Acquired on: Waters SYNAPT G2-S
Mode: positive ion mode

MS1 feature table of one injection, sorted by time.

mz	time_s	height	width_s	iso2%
420.0125	495	1.4e3	41	-
675.0217	495	1.2e3	34	-
670.0382	495	1.0e3	21	-
688.0033	495	8.2e2	34	-
819.0320	495	7.3e2	34	-
148.0039	500	6.7e3	26	-
128.0178	500	5.8e3	16	-
209.0952	500	3.2e3	24	-
609.2694	500	3.1e3	35	-
146.0271	500	2.7e3	21	-
828.9972	500	1.3e3	41	-
545.0203	500	7.0e2	25	-
171.1493	504	6.9e3	24	-
132.1020	504	6.0e3	21	-
233.1492	504	5.0e3	17	-
188.1758	504	4.4e3	24	-
648.0588	504	4.1e3	17	-
294.1540	504	4.1e3	17	-
100.0757	504	4.1e3	29	-
210.1121	504	2.0e3	21	-
525.0428	504	1.8e3	21	-
383.2280	504	1.6e3	17	-
400.0164	504	1.4e3	21	-
349.1386	504	1.4e3	29	-
496.3379	507	6.5e3	38	-
130.0863	507	6.3e3	30	-
308.2175	507	5.6e3	42	-
255.2174	507	4.5e3	30	-
158.0812	507	4.4e3	25	-
240.2321	507	4.4e3	42	-
212.1280	507	3.8e3	21	-
520.3368	507	2.7e3	50	-
123.0544	507	2.7e3	16	-
482.1997	507	2.7e3	21	-
421.1829	507	2.6e3	21	-
170.0804	507	2.4e3	26	-
239.1134	507	2.4e3	55	-
155.1181	507	2.4e3	25	-
503.3189	507	2.4e3	21	-
298.1863	507	2.3e3	33	-
232.1173	507	1.7e3	17	-
666.3245	507	1.7e3	29	-
737.4134	507	1.6e3	21	-
568.3360	507	1.5e3	50	-
835.3740	512	4.3e3	17	-
292.1179	512	4.2e3	35	-
777.4116	512	3.6e3	16	-
370.1540	512	3.0e3	16	-
635.1545	512	2.9e3	26	-
344.0317	512	2.8e3	21	-
483.2202	512	2.6e3	21	-
599.2457	512	2.0e3	12	-
126.0547	512	1.9e3	30	-
524.3695	512	1.9e3	47	-
127.0390	512	1.7e3	30	-
758.5680	512	1.5e3	35	-
544.3355	512	1.5e3	30	-
282.1543	516	5.3e3	21	-
395.0940	516	5.0e3	17	-
371.1325	516	5.0e3	21	-
407.0751	516	4.7e3	17	-
184.0732	516	4.7e3	21	-
243.0954	516	4.3e3	30	-
624.2905	516	3.9e3	17	-
162.0762	516	3.8e3	26	-
404.2857	516	3.8e3	26	-
173.0921	516	3.0e3	17	-
585.2273	516	2.7e3	17	-
438.1738	516	2.6e3	17	-
551.3165	516	2.0e3	30	-
308.0903	516	1.6e3	55	-
199.1071	516	1.3e3	35	-
220.1171	521	6.9e3	12	-
291.0692	521	5.2e3	22	-
534.2939	521	5.0e3	22	-
430.3006	521	4.6e3	17	-
366.0947	521	3.7e3	30	-
518.3184	521	3.2e3	21	-
350.1197	521	2.9e3	17	-
140.0694	521	2.9e3	26	-
201.0874	521	2.6e3	38	-
340.2234	521	2.4e3	21	-
505.7741	521	1.8e3	30	-
428.2855	521	1.7e3	38	-
234.1335	525	5.7e3	12	-
192.1229	525	5.2e3	54	-
227.1141	525	4.3e3	12	-
567.3849	525	3.8e3	16	-
627.2742	525	3.4e3	26	-
227.1022	525	3.3e3	30	-
194.1176	525	2.4e3	42	-
310.1757	525	2.1e3	43	-
453.2068	525	1.6e3	81	-
187.1445	525	1.4e3	46	-
130.0500	530	7.0e3	33	-
217.1189	530	3.8e3	25	-
213.1231	530	2.9e3	47	-
249.1331	530	2.8e3	38	-
230.2476	530	2.0e3	55	-
209.1534	530	1.5e3	21	-
208.9781	533	6.8e3	21	-
376.0862	533	6.3e3	16	-
370.0993	533	6.2e3	21	-
369.1880	533	5.1e3	16	-
194.0146	533	1.3e3	16	-
179.0480	533	1.3e3	17	-
171.0220	537	7.4e3	16	-
117.0547	537	6.9e3	16	-
212.0853	537	6.0e3	16	-
209.0383	537	5.0e3	21	-
376.9761	537	4.0e3	16	-
290.0328	537	3.8e3	16	-
451.1332	537	3.4e3	16	-
141.0117	537	2.7e3	16	-
113.1074	537	2.6e3	21	-
304.9926	537	2.3e3	16	-
125.0171	537	2.3e3	16	-
320.9871	537	2.3e3	16	-
226.0593	537	2.0e3	16	-
225.1236	542	3.2e3	17	-
731.3965	542	2.8e3	17	-
182.9803	542	2.1e3	21	-
194.1542	542	1.7e3	26	-
240.2686	542	1.4e3	37	-
208.1694	546	5.5e3	33	-
355.0691	546	3.1e3	38	-
284.3307	546	2.7e3	109	-
283.1208	546	2.7e3	17	-
169.1334	546	1.8e3	55	-
341.0172	546	1.6e3	30	-
429.0870	546	1.4e3	17	-
663.4507	546	1.3e3	17	-
326.3771	546	1.1e3	30	-
246.9330	551	5.5e3	17	-
534.2935	551	4.5e3	17	-
207.0232	551	4.3e3	21	-
824.6479	551	3.5e3	35	-
611.1809	551	1.8e3	63	-
277.1036	551	1.2e3	17	-
536.1611	551	1.1e3	26	-
346.3095	551	9.9e2	34	-
234.0428	554	4.6e3	26	-
311.9104	554	4.2e3	21	-
381.2498	554	4.1e3	25	-
203.9314	554	3.5e3	12	-
310.0175	554	3.2e3	12	-
780.1489	554	3.2e3	17	-
367.9819	554	3.1e3	21	-
779.1448	554	2.5e3	25	-
365.1552	554	2.1e3	30	-
409.2815	554	2.0e3	17	-
409.1814	554	1.7e3	26	-
321.1302	554	1.5e3	21	-
439.1938	554	1.2e3	21	-
592.6077	559	6.4e3	38	-
548.1489	559	5.4e3	16	-
407.2042	559	5.2e3	30	-
782.7772	559	4.5e3	21	-
156.0422	559	3.7e3	38	-
550.6745	563	7.4e3	38	-
508.6648	563	5.6e3	21	-
784.7048	563	2.9e3	21	-
160.8807	563	2.2e3	30	-
267.1100	563	1.9e3	38	-
224.8210	563	1.7e3	30	-
168.0326	567	5.1e3	26	-
163.9775	567	4.8e3	21	-
222.8236	567	2.7e3	30	-
788.5569	567	2.5e3	30	-
848.5957	567	2.1e3	25	-
512.7380	572	6.4e3	30	-
764.6587	572	6.2e3	21	-
648.6512	572	5.1e3	34	-
568.7039	572	4.9e3	30	-
664.6826	572	4.8e3	30	-
528.7696	572	4.6e3	25	-
332.8163	572	4.5e3	30	-
430.7924	572	4.5e3	25	-
470.7274	572	4.1e3	38	-
650.6502	572	4.0e3	30	-
666.6814	572	3.2e3	25	-
189.9068	572	3.2e3	22	-
826.6375	572	3.0e3	21	-
151.9510	572	3.0e3	22	-
706.6155	572	2.9e3	33	-
802.5946	572	2.5e3	30	-
710.6900	572	2.3e3	21	-
612.7135	572	2.2e3	25	-
728.6600	572	2.0e3	21	-
514.7359	572	1.4e3	21	-
628.7452	572	1.2e3	25	-
816.5868	572	1.1e3	21	-
669.6165	572	9.4e2	25	-
388.8596	575	5.9e3	21	-
722.7255	575	5.7e3	17	-
775.6532	575	5.6e3	21	79
488.8343	575	4.7e3	21	-
192.9065	575	4.5e3	21	-
626.7468	575	4.5e3	21	-
670.7568	575	4.0e3	17	-
724.7248	575	3.8e3	21	-
292.8815	575	3.7e3	17	-
532.8438	575	2.9e3	17	-
757.6837	575	1.9e3	17	-
416.7604	575	1.8e3	30	-
390.8584	575	1.7e3	17	-
474.8018	575	1.5e3	21	-
351.0676	580	2.4e3	17	-
372.7514	584	6.8e3	38	-
456.6955	584	2.0e3	33	-
828.4923	584	1.8e3	33	-
348.0686	589	6.9e3	12	-
160.9016	589	1.9e3	54	-
264.1073	592	1.6e3	16	-
483.2191	592	1.3e3	37	-
320.0736	596	2.6e3	16	-
176.9349	596	2.6e3	16	-
780.1488	596	1.6e3	21	-
781.1463	596	1.3e3	17	-
369.2490	601	6.0e3	45	-
241.1547	601	5.9e3	37	-
217.1549	601	3.9e3	26	-
192.1231	601	2.6e3	33	-
307.0429	601	2.1e3	50	-
365.1570	601	1.7e3	29	-
409.1828	601	1.5e3	16	-
409.2814	601	1.4e3	17	-
458.4706	601	1.4e3	75	-
321.1305	601	1.3e3	21	-
439.1924	601	1.2e3	29	-
381.2505	605	3.5e3	33	-
755.2775	605	2.5e3	26	-
534.2934	605	1.7e3	17	-
120.1021	605	1.4e3	59	-
230.2469	605	9.7e2	21	-
585.1405	610	5.9e3	22	-
775.2919	610	3.1e3	26	-
341.0174	610	1.8e3	55	-
216.1230	613	5.7e3	21	-
230.0965	613	4.4e3	33	-
266.1226	613	3.7e3	35	-
527.2452	613	3.3e3	14	-
186.1062	613	3.1e3	59	-
216.0870	613	2.2e3	30	-
249.1349	613	1.7e3	26	-
357.2482	613	1.6e3	42	-
416.2593	613	1.2e3	38	-
805.4141	613	8.5e2	50	-
170.0924	618	5.9e3	50	-
283.1222	618	5.5e3	16	-
213.1234	618	4.8e3	64	-
178.1074	618	4.2e3	38	-
304.1991	618	3.7e3	25	-
691.2825	618	3.4e3	16	-
538.2053	618	3.3e3	25	-
184.0906	618	3.0e3	43	-
171.0768	618	3.0e3	47	-
234.0972	618	3.0e3	30	-
265.1117	618	2.9e3	25	-
246.1811	618	2.7e3	56	-
762.2204	618	2.6e3	56	-
308.2179	618	2.5e3	35	-
683.3285	618	2.3e3	17	-
429.0878	618	2.2e3	16	-
290.0630	618	1.9e3	38	-
612.1807	618	1.6e3	63	-
122.0714	618	1.3e3	35	-
169.1336	618	1.1e3	26	-
246.0969	622	4.5e3	26	-
280.0968	622	2.1e3	55	-
849.3806	622	1.4e3	30	-
270.0630	626	7.2e3	30	-
274.1870	626	4.7e3	30	-
147.0766	626	3.5e3	21	-
824.6374	631	6.8e3	30	-
462.1472	631	4.5e3	21	-
503.3169	631	3.9e3	35	-
825.4401	631	3.2e3	26	-
824.4312	631	2.9e3	17	-
421.1200	631	2.2e3	26	-
239.1136	631	1.4e3	68	-
326.3782	631	1.1e3	64	-
268.0514	634	4.1e3	38	-
610.1822	634	2.9e3	80	-
356.0847	634	2.6e3	25	-
488.0818	634	2.5e3	21	-
611.1824	634	1.9e3	80	-
282.1072	634	1.4e3	37	-
245.1133	639	6.2e3	21	-
526.0369	639	5.1e3	21	-
252.0538	639	3.3e3	21	-
123.0555	643	5.9e3	21	-
824.4428	643	5.5e3	25	-
687.1999	643	5.2e3	21	-
687.3673	643	4.0e3	17	-
208.1696	643	3.9e3	51	-
247.1289	643	3.5e3	30	-
429.2431	643	2.5e3	17	-
687.7008	643	1.6e3	26	-
830.4118	643	1.6e3	38	-
243.1341	643	1.3e3	43	-
194.1538	648	1.1e3	30	-
102.0550	652	7.1e3	21	-
116.0707	652	6.1e3	12	-
240.2320	652	4.8e3	54	-
281.0509	652	2.2e3	71	-
310.1759	655	6.0e3	38	-
202.0705	655	4.7e3	33	-
114.0552	655	2.4e3	17	-
102.0912	660	6.2e3	12	-
824.4035	660	2.9e3	25	-
300.2026	660	2.9e3	64	-
355.0690	660	2.8e3	71	-
305.0835	664	4.2e3	33	-
300.9422	669	4.8e3	21	-
178.0584	669	3.5e3	25	-
249.1439	669	3.2e3	51	-
331.2080	669	2.3e3	30	-
732.8458	673	7.4e3	16	-
282.1533	673	6.0e3	21	-
822.7803	673	5.5e3	16	-
756.3716	673	2.4e3	16	-
226.9045	678	6.3e3	17	-
846.7381	678	5.3e3	21	-
814.8490	678	3.6e3	16	-
646.7921	678	2.7e3	16	-
340.1595	681	5.1e3	17	-
707.7900	681	3.7e3	16	-
332.8946	681	3.4e3	21	-
365.2764	681	1.9e3	35	-
775.3573	681	1.7e3	26	-
124.9376	685	6.7e3	30	-
841.3682	685	1.7e3	33	-
217.1044	694	2.4e3	38	-
143.0315	699	6.5e3	22	-
760.2174	699	5.9e3	30	-
177.1235	699	4.4e3	17	-
827.3950	699	3.5e3	34	-
792.3730	699	2.4e3	34	-
818.3650	699	2.0e3	35	-
281.0508	699	1.7e3	17	-
759.2195	702	7.2e3	86	-
168.0656	702	6.3e3	21	-
833.2397	702	5.4e3	85	-
156.0769	702	4.2e3	60	-
778.3782	702	3.1e3	17	-
208.1694	702	2.9e3	77	-
751.3346	707	5.4e3	39	-
330.0715	707	3.3e3	42	-
300.1193	707	2.8e3	26	-
222.1331	707	2.6e3	39	-
831.3872	707	2.3e3	52	-
264.0896	707	2.2e3	35	-
258.1098	707	2.2e3	51	-
808.4058	707	1.9e3	39	-
225.0867	711	6.8e3	30	-
208.0602	711	6.8e3	30	-
291.1180	711	6.5e3	26	-
274.0915	711	5.3e3	30	-
216.0865	711	4.3e3	30	-
102.0914	711	3.1e3	72	-
297.1441	711	2.6e3	42	-
268.2632	711	2.0e3	51	-
762.2172	711	2.0e3	55	-
835.0674	711	1.9e3	21	-
255.1339	711	1.8e3	16	-
837.4008	711	1.8e3	16	-
305.0002	715	6.7e3	30	-
262.1284	715	6.3e3	16	-
276.1437	715	4.2e3	44	-
333.0851	715	4.2e3	51	-
788.3938	715	2.7e3	39	-
790.3780	715	1.5e3	47	-
158.9508	720	6.8e3	25	-
799.3936	724	3.1e3	42	-
803.3968	724	1.9e3	35	-
365.2011	729	2.7e3	25	-
801.3776	729	2.0e3	25	-
281.0509	729	1.6e3	30	-
240.2320	732	5.2e3	56	-
813.4045	732	3.9e3	60	-
846.4005	732	3.1e3	51	-
846.4214	732	2.3e3	25	-
839.4085	732	2.0e3	64	-
116.0707	737	6.6e3	16	-
834.2367	737	5.2e3	65	-
815.3929	737	4.7e3	30	-
374.2131	737	4.4e3	21	-
847.0686	737	1.6e3	42	-
789.3876	741	5.4e3	18	-
272.1709	741	5.3e3	30	-
129.1023	741	3.4e3	42	-
835.4185	741	3.0e3	51	-
829.3907	741	3.0e3	55	-
601.3307	741	2.6e3	64	-
829.4203	741	1.9e3	16	-
230.0957	745	5.6e3	26	-
798.1950	745	4.6e3	39	-
397.2545	745	4.1e3	25	-
386.2132	745	3.4e3	30	-
